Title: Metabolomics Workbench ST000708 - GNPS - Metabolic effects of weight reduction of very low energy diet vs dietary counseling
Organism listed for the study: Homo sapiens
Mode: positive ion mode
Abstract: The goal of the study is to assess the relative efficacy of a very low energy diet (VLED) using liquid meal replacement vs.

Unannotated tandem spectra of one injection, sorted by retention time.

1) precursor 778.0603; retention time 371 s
458.239 -> 291
556.504 -> 332
557.510 -> 823
680.470 -> 310
681.493 -> 289
696.458 -> 404
697.465 -> 337
719.601 -> 479
739.573 -> 750
739.612 -> 277
740.576 -> 975
747.559 -> 395
748.036 -> 349
748.058 -> 1000

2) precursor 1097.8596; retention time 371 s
556.492 -> 34
556.514 -> 32
680.494 -> 133
681.489 -> 50
739.569 -> 1000
740.568 -> 70
740.590 -> 80
1094.347 -> 33
1097.857 -> 579

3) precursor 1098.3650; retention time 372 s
556.505 -> 81
556.549 -> 94
680.491 -> 306
680.528 -> 75
681.515 -> 94
739.562 -> 1000
739.588 -> 666
740.575 -> 713
740.602 -> 127
741.583 -> 47
1098.360 -> 821

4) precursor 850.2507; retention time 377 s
223.062 -> 39
266.997 -> 45
281.051 -> 89
341.017 -> 82
355.069 -> 348
371.101 -> 257
429.088 -> 111
445.114 -> 150
503.108 -> 48
519.142 -> 33
577.124 -> 34
579.535 -> 33
815.207 -> 141
850.249 -> 1000

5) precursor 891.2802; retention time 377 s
59.065 -> 51
59.077 -> 9
580.531 -> 58
831.460 -> 23
891.275 -> 1000

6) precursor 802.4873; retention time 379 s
223.973 -> 30
445.202 -> 125
532.234 -> 161
579.533 -> 33
715.459 -> 339
802.492 -> 1000

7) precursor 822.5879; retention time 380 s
59.061 -> 11
184.071 -> 19
579.521 -> 191
579.548 -> 33
580.549 -> 83
580.565 -> 17
791.082 -> 29
822.595 -> 1000

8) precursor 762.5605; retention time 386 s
86.062 -> 47
184.073 -> 84
579.532 -> 1000

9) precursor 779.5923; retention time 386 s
579.535 -> 1000
580.535 -> 92
762.560 -> 271

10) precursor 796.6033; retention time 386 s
198.976 -> 42
579.534 -> 214
579.564 -> 32
580.537 -> 1000
580.584 -> 46
779.563 -> 165
796.613 -> 146

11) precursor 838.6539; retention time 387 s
88.114 -> 35
184.072 -> 5
694.505 -> 51
753.570 -> 43
753.588 -> 170
821.426 -> 11
838.652 -> 1000

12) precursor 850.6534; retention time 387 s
579.539 -> 44
730.425 -> 115
734.478 -> 38
789.506 -> 72
790.499 -> 1000

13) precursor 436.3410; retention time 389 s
71.087 -> 90
149.023 -> 889
167.031 -> 175
167.059 -> 28
213.941 -> 135
261.147 -> 104
271.977 -> 109
279.158 -> 205
335.125 -> 52
353.180 -> 40
391.281 -> 616
391.327 -> 56
419.328 -> 87
436.343 -> 1000

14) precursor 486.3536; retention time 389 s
88.115 -> 377
217.956 -> 14
217.967 -> 49
486.351 -> 1000

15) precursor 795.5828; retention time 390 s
579.534 -> 1000
778.560 -> 156
795.586 -> 104

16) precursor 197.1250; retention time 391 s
84.086 -> 110
96.048 -> 78
113.036 -> 1000
113.952 -> 85
114.950 -> 386
123.080 -> 89
139.085 -> 94
141.093 -> 689
154.970 -> 199
154.992 -> 174
155.062 -> 100
155.083 -> 573
155.986 -> 525
169.100 -> 156

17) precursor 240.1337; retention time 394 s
59.052 -> 27
84.082 -> 60
85.042 -> 334
105.041 -> 38
127.087 -> 560
149.023 -> 86
155.092 -> 37
177.051 -> 70
180.979 -> 30
181.108 -> 30
181.124 -> 20
195.124 -> 21
240.134 -> 1000

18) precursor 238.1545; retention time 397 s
84.082 -> 433
88.111 -> 149
98.972 -> 108
112.056 -> 111
122.055 -> 111
127.086 -> 99
137.054 -> 98
154.058 -> 145
154.098 -> 192
155.084 -> 125
196.107 -> 187
196.146 -> 422
221.151 -> 516
238.155 -> 1000

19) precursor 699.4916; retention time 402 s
579.535 -> 187
601.513 -> 315
699.490 -> 1000

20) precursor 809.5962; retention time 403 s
579.532 -> 1000
593.546 -> 43
722.478 -> 183
792.560 -> 140
792.586 -> 88

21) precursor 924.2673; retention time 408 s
223.063 -> 19
266.999 -> 32
281.051 -> 59
297.080 -> 16
341.017 -> 80
355.069 -> 239
371.102 -> 216
429.087 -> 202
445.119 -> 136
503.104 -> 33
519.139 -> 31
651.144 -> 11
889.233 -> 135
924.267 -> 1000

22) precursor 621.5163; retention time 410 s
59.063 -> 132
534.357 -> 8
619.539 -> 17
621.523 -> 1000

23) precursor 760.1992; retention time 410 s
207.032 -> 26
223.064 -> 56
267.000 -> 79
281.049 -> 101
297.081 -> 23
341.017 -> 48
355.069 -> 428
371.101 -> 437
429.087 -> 96
445.123 -> 64
760.197 -> 1000

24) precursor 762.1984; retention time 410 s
223.065 -> 47
267.005 -> 44
281.046 -> 57
341.020 -> 42
355.072 -> 209
356.072 -> 109
357.071 -> 218
371.101 -> 210
372.106 -> 109
373.100 -> 220
429.091 -> 49
430.082 -> 35
431.083 -> 61
762.199 -> 1000

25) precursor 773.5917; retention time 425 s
184.073 -> 161
492.345 -> 47
579.531 -> 36
601.516 -> 86
725.507 -> 147
762.598 -> 1000
763.603 -> 90
773.588 -> 165

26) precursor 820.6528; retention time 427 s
184.073 -> 120
762.598 -> 1000
820.650 -> 209

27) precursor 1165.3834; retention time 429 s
601.503 -> 50
725.489 -> 32
725.509 -> 101
784.583 -> 1000
785.589 -> 220
1162.097 -> 34
1165.382 -> 616

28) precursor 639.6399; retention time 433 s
88.114 -> 406
264.265 -> 59
516.515 -> 17
534.521 -> 200
552.534 -> 68
639.639 -> 1000

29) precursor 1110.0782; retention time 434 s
558.538 -> 634
579.525 -> 30
601.512 -> 46
699.475 -> 75
699.500 -> 39
742.538 -> 771
1110.070 -> 1000

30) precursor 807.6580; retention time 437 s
579.533 -> 1000
720.552 -> 638
807.657 -> 581
